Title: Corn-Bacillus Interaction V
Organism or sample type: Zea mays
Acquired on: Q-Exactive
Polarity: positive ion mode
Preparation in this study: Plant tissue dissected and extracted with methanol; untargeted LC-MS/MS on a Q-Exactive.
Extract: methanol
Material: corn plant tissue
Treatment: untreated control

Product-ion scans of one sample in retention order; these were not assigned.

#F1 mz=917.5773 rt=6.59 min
VERY STRONG (over 50%): m/z 621.271 639.279
STRONG (15 to 50%): m/z 503.245 504.257 547.244 552.273 561.249 565.244 579.260 580.265 589.243 607.256 622.274 623.256 640.284 885.566 886.574 899.584 917.577
MEDIUM (4 to 15%): m/z 521.263 551.275 566.259

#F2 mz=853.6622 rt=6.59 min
VERY STRONG (over 50%): m/z 334.166 352.176
STRONG (15 to 50%): m/z 288.163 316.159 335.173 353.184
MEDIUM (4 to 15%): m/z 87.031 178.942 212.920 242.157 260.167 270.152 298.147 299.688 306.172 344.155 464.309 576.199 750.341 788.315 853.661

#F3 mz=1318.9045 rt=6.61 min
VERY STRONG (over 50%): m/z 262.253
STRONG (15 to 50%): m/z 263.261 572.551 590.552
MEDIUM (4 to 15%): m/z 79.055 81.071 95.086 134.983 250.255 280.267 573.553 591.568 709.485
WEAK (up to 4%): m/z 91.055 94.066 119.087 121.102 231.024 245.229 283.937 450.208 506.655

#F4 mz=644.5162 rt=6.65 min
VERY STRONG (over 50%): m/z 213.076
MEDIUM (4 to 15%): m/z 139.075 149.060 167.070 177.055 185.081 195.065 214.079 231.087 343.212
WEAK (up to 4%): m/z 121.065 123.082 169.088 447.356

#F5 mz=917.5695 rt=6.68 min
VERY STRONG (over 50%): m/z 621.272
STRONG (15 to 50%): m/z 503.243 561.249 565.245 579.259 589.247 607.254 622.274 623.255 639.279 640.285 885.570 917.574
MEDIUM (4 to 15%): m/z 504.255 545.264 552.284 562.264 580.273 590.258 638.287 886.573 899.589

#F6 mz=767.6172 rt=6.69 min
VERY STRONG (over 50%): m/z 308.149
STRONG (15 to 50%): m/z 309.153 326.164
MEDIUM (4 to 15%): m/z 195.005 198.976 234.150 244.135 262.146 280.159 290.141 551.504
WEAK (up to 4%): m/z 191.012 235.155 278.220 316.390 323.039 326.128 560.877

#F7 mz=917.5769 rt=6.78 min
VERY STRONG (over 50%): m/z 503.246 565.248 579.260 607.251 621.271 639.280 885.551 886.559 917.580
STRONG (15 to 50%): m/z 465.237 504.255 521.266 547.245 552.284 561.257 566.258 580.272 608.268 622.288 623.267 640.284
MEDIUM (4 to 15%): m/z 641.289

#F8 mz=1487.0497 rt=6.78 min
VERY STRONG (over 50%): m/z 539.242
STRONG (15 to 50%): m/z 540.245 893.555 894.559
MEDIUM (4 to 15%): m/z 541.247 615.256 895.563
WEAK (up to 4%): m/z 510.212 539.127 539.165 616.264

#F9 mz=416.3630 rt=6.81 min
VERY STRONG (over 50%): m/z 151.076 416.365
STRONG (15 to 50%): m/z 150.068 191.107
MEDIUM (4 to 15%): m/z 152.081 164.083 177.091 192.110
WEAK (up to 4%): m/z 122.073 123.081 205.122

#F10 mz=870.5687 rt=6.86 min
VERY STRONG (over 50%): m/z 533.255 593.276
STRONG (15 to 50%): m/z 534.258 592.268 594.279
MEDIUM (4 to 15%): m/z 459.217 460.225 461.232
WEAK (up to 4%): m/z 492.252 505.219 519.239 520.244 532.246

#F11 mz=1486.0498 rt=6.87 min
VERY STRONG (over 50%): m/z 539.242
STRONG (15 to 50%): m/z 540.245 893.555
MEDIUM (4 to 15%): m/z 615.260 894.559
WEAK (up to 4%): m/z 539.128 539.165 616.258

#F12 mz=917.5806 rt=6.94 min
VERY STRONG (over 50%): m/z 503.244 579.250 639.274 885.554
STRONG (15 to 50%): m/z 504.248 565.241 566.257 580.267 607.253 640.291 886.566
MEDIUM (4 to 15%): m/z 253.005 465.238 521.261 547.241 552.281 553.289 581.267 606.259 608.265 621.278 638.271
